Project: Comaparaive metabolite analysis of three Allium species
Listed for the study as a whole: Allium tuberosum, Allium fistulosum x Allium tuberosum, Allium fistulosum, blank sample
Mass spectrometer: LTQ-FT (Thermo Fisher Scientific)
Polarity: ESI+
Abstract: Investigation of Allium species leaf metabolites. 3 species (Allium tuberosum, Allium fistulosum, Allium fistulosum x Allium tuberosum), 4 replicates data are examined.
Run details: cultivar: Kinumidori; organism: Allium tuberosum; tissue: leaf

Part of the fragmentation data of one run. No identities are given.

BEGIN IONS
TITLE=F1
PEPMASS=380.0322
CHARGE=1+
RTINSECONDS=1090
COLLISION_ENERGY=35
311.2793 114
311.9625 999
END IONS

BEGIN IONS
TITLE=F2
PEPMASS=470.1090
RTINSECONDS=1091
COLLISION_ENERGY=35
177.1600 101
211.1197 40
251.1082 720
306.2464 82
340.9290 819
380.1665 999
394.9381 58
END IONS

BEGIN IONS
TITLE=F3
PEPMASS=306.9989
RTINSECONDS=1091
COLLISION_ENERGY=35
261.0562 59
265.9174 999
289.0273 48
END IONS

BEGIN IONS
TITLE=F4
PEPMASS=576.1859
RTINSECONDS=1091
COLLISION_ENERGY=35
181.2120 92
269.0486 215
325.9973 44
379.0472 45
397.0436 82
429.1265 973
446.9734 73
483.2282 75
558.0538 999
END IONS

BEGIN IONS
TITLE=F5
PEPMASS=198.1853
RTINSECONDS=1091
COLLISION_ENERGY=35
67.0845 343
79.0663 402
81.0816 911
82.0474 69
85.1078 214
91.0280 90
100.0277 825
107.1147 999
110.1283 93
111.1385 577
114.1224 541
123.0441 152
124.0660 158
125.1402 323
142.1763 267
154.1745 41
156.2047 271
157.0580 152
163.0998 233
165.9865 53
170.0746 189
END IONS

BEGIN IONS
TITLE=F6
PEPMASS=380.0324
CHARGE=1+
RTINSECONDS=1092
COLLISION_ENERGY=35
311.8996 999
END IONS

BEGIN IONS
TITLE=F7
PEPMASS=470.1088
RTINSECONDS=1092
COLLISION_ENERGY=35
177.0529 93
210.9658 50
251.1374 827
306.1209 128
339.0785 49
341.0467 672
380.0462 999
395.0067 68
END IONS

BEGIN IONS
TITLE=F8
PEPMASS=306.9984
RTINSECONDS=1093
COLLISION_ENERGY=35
265.9093 999
END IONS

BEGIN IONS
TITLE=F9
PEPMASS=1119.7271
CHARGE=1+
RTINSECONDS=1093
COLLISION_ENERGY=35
632.8055 183
633.8912 318
795.1371 211
939.1624 377
957.5000 113
958.3844 115
1096.8386 999
1100.7168 69
1101.4899 97
END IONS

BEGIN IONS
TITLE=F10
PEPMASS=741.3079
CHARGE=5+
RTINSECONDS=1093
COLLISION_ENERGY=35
705.3084 152
708.8453 192
715.2453 143
721.0883 186
723.2420 372
725.2687 221
726.4158 198
727.0167 386
728.9457 999
730.3626 138
848.9349 133
854.0323 173
874.6504 161
876.5855 441
878.8201 156
881.2663 414
882.3830 172
883.5015 543
885.5032 702
886.3247 366
887.2625 290
889.2527 295
890.2385 134
891.2158 129
893.8459 811
894.7122 152
896.8710 468
898.0887 997
898.8584 255
901.0845 469
902.0249 253
902.7176 130
904.0078 163
904.6848 281
908.5602 313
909.1743 175
END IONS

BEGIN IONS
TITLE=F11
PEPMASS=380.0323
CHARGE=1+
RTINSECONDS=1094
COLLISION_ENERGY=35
311.9198 999
END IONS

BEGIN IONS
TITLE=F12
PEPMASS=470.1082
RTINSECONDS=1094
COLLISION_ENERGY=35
177.0292 101
211.0822 51
251.1379 795
306.1218 110
339.0033 51
340.9653 892
379.9971 999
394.9926 74
452.1528 54
END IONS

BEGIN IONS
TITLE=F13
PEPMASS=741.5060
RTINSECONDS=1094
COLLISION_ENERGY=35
705.4269 67
706.3094 88
707.8593 81
708.9084 216
711.6160 88
712.5019 47
714.7929 58
715.5960 96
716.2243 54
717.5202 43
718.2927 105
719.1468 58
720.0270 60
721.3427 71
722.0202 66
722.8598 61
723.5316 232
724.6539 63
725.4693 512
727.0424 500
728.2870 127
728.9093 999
730.7409 188
END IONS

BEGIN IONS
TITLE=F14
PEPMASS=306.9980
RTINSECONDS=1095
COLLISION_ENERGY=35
261.3103 72
265.8935 999
END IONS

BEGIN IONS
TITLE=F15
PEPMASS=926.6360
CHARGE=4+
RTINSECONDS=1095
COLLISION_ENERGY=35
841.7247 160
875.7137 210
878.0363 232
882.7604 297
884.5775 207
885.2996 154
886.1799 195
886.9285 380
889.3286 468
893.6627 802
894.3153 204
898.1057 380
898.7808 260
901.4934 199
904.1054 306
906.8531 177
908.8143 262
910.6595 482
911.3738 212
913.1166 389
915.2852 176
1109.7792 145
1121.8551 267
1128.0066 252
1130.4800 243
1131.4335 305
1136.6729 694
1137.5010 999
1153.0905 241
1177.4463 373
1178.3806 272
1182.3820 170
1191.3169 463
1197.1658 933
1197.8938 461
1201.5229 224
END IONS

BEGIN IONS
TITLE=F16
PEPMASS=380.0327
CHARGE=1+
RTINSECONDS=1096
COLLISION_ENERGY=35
311.9130 999
END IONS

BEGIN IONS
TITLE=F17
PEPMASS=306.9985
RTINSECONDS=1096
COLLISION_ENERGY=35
130.0675 97
261.0760 77
265.9434 999
269.7544 48
275.7579 41
278.9804 58
288.1635 42
289.0962 105
END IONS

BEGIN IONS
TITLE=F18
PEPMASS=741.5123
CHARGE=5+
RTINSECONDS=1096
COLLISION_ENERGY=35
708.0958 110
708.8771 198
721.8278 184
723.4633 485
724.6141 152
725.3564 177
726.6486 395
727.2855 135
728.8198 804
848.7599 135
853.0546 163
864.8887 117
876.2980 289
877.1634 150
878.3516 111
879.1321 223
880.2922 130
881.3058 289
882.9529 229
883.8972 298
884.8066 124
885.9534 999
887.0506 169
889.3338 313
891.1538 186
893.9388 549
894.7080 206
896.5424 163
897.9487 571
898.5955 486
900.7757 230
901.6083 287
903.9274 150
904.7508 106
908.5742 392
909.2581 229
END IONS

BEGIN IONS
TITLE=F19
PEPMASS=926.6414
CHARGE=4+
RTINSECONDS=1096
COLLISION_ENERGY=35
852.9527 132
869.2042 139
871.6422 237
875.4815 135
876.5115 157
879.4735 167
882.6758 212
885.3504 140
886.4966 300
887.2511 143
889.2193 524
893.7127 644
894.3975 287
897.6271 149
898.3690 460
904.2431 134
906.5020 224
908.5193 179
910.5297 305
911.2712 252
912.9918 263
1119.7552 143
1124.4634 194
1127.9673 162
1130.9285 372
1137.0300 999
1138.0624 199
1153.0349 206
1153.7556 128
1171.6467 220
1177.3488 195
1178.0923 156
1191.1597 383
1191.8912 143
1197.5166 630
1198.2451 158
END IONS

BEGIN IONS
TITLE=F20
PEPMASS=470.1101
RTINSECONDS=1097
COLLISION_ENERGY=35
177.0534 109
251.1349 695
306.1055 126
339.1435 56
340.9445 769
380.0161 999
395.0808 61
452.1166 106
END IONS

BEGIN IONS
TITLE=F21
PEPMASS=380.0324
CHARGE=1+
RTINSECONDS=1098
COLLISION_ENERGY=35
311.0949 83
311.9408 999
END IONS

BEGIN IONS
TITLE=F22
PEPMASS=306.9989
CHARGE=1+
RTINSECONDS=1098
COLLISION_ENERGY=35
191.1487 63
261.1943 63
265.8739 999
289.1419 65
END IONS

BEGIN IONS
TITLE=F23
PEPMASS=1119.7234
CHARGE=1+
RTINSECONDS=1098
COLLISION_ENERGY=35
632.9289 491
794.8961 523
1032.2362 788
1070.8761 942
1087.1274 852
1101.0684 999
END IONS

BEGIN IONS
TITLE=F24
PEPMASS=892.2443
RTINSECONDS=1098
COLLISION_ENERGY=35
448.9696 177
494.9269 98
506.1313 88
534.3150 176
539.2507 281
566.1217 83
578.6880 264
608.5499 200
610.2921 80
614.1012 74
644.0493 151
683.4234 284
729.7054 977
730.4592 105
737.1030 418
738.9940 150
760.2920 252
761.2585 999
762.5989 184
767.7292 113
768.4327 258
771.3596 73
776.0376 93
786.4697 148
788.5905 291
801.9843 415
802.6137 460
803.4793 412
809.6580 143
812.6880 154
817.3699 837
818.1219 294
860.4819 482
869.2410 176
874.2963 236
875.4460 141
END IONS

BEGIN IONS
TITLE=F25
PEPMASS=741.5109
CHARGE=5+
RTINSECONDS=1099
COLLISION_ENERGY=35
705.2914 113
708.8533 189
712.0567 101
718.1653 148
718.9455 140
723.4214 309
725.3068 250
727.2327 400
728.4998 351
729.1445 999
730.6894 166
852.8922 163
876.6264 226
879.2649 210
881.1345 295
881.8725 159
883.1752 347
883.8356 230
884.6042 121
885.6345 682
886.3622 526
887.3024 318
889.2446 164
889.9951 150
891.1094 201
893.6773 585
894.4219 267
896.5618 268
898.2817 760
899.0752 169
901.1920 540
902.0652 227
902.9804 112
904.3295 460
908.6067 334
909.3484 212
END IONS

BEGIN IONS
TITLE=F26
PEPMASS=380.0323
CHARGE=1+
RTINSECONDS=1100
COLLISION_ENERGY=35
311.1930 166
311.9614 999
END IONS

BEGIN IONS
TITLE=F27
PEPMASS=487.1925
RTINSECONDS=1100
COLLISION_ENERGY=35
325.2310 999
441.0202 119
456.0011 43
468.9315 86
471.9258 102
END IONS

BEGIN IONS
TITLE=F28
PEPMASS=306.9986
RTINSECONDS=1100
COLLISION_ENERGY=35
191.0990 205
261.0201 51
265.9533 999
289.1447 85
END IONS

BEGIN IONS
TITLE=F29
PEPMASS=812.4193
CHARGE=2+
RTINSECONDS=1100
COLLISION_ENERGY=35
666.7512 126
680.2786 277
681.0340 339
682.0358 44
723.2413 132
736.7886 350
737.5118 999
738.5947 69
789.0585 295
794.1893 127
802.8228 118
1066.5820 54
1164.5308 52
1165.5530 121
1166.5286 143
1167.6096 42
1222.5687 44
1223.5676 59
END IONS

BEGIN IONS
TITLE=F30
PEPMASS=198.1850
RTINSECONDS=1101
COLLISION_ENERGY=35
71.0544 90
72.0896 195
81.0878 524
83.0651 904
93.1263 442
95.0729 474
97.1121 999
100.1217 339
111.0236 452
114.1385 170
128.1384 367
156.0956 155
157.0159 85
170.0724 46
177.0739 67
180.1063 235
181.1907 94
188.9927 44
END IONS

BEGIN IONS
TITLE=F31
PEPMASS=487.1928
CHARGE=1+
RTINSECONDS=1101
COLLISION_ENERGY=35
325.2425 999
440.9911 42
468.9969 66
END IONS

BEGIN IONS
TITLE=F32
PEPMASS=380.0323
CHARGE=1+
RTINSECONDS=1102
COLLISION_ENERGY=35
311.8825 999
END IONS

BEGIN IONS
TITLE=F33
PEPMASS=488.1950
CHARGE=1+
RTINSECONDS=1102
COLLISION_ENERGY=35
162.0012 112
179.0689 222
263.3176 73
308.1332 440
325.3131 533
326.2853 999
359.1428 72
400.2345 48
413.1599 60
426.1285 57
441.9061 165
443.3369 46
456.9737 48
470.1148 330
472.9733 124
END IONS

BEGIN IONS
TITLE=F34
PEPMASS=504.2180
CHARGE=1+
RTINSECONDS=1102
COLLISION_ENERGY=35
221.0968 77
282.1263 102
325.0651 324
342.0817 239
357.0547 166
365.0020 64
374.1265 71
378.0416 110
383.1897 96
384.1671 166
384.9373 90
392.2063 101
399.1792 89
413.2207 95
423.1887 139
431.2784 150
435.9538 71
440.1027 83
442.2737 102
459.2369 84
460.1420 67
462.3499 95
463.3560 107
466.4780 81
467.1263 72
468.1642 80
472.0056 69
475.6603 95
480.0450 92
486.1492 999
486.9695 262
488.0986 77
489.1652 114
494.7162 66
495.4317 278
498.6936 101
END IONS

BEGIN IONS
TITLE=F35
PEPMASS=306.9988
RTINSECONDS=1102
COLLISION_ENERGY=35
191.1619 999
260.9954 58
265.8218 774
279.1346 51
283.8469 49
289.1288 300
END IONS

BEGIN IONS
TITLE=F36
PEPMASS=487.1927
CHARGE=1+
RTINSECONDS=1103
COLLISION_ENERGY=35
263.1531 46
307.0672 42
325.1306 999
440.8744 59
469.0462 56
END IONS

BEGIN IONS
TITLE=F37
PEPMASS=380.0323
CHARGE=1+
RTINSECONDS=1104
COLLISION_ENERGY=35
311.1588 170
311.9896 999
END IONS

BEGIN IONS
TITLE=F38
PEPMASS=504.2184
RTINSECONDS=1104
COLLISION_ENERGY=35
271.0907 145
286.3057 162
298.1799 123
304.3443 125
324.0523 338
325.2818 315
338.3082 219
342.1908 177
344.7153 174
359.0425 291
373.9377 116
384.1066 542
396.1574 156
413.8840 126
423.1858 281
429.4916 117
436.0301 113
439.1472 181
439.9828 146
441.2971 256
444.0520 131
445.8936 144
450.0226 293
452.8802 151
458.3067 141
459.0464 120
461.3535 187
462.9235 128
467.9580 479
473.0790 102
484.1271 246
485.1878 199
486.1790 999
487.0387 283
489.2126 904
495.0089 582
END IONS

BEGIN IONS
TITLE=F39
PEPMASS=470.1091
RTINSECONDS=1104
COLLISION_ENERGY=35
177.0099 133
210.9988 40
251.1170 769
283.0620 75
305.9881 268
340.8925 999
380.0904 910
395.0825 64
412.0676 51
452.2488 41
END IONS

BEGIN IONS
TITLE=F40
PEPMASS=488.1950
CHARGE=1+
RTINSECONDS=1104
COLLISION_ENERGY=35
179.1066 131
208.0716 44
222.1347 42
260.3145 41
308.1703 257
325.1307 390
326.1713 999
342.0200 44
390.8865 53
396.9531 41
400.0039 41
406.8847 115
413.5097 73
424.0579 61
427.0954 44
441.9271 330
443.4017 46
452.2829 75
457.0253 85
459.7469 43
470.0582 434
472.7715 235
476.7304 73
479.1162 82
END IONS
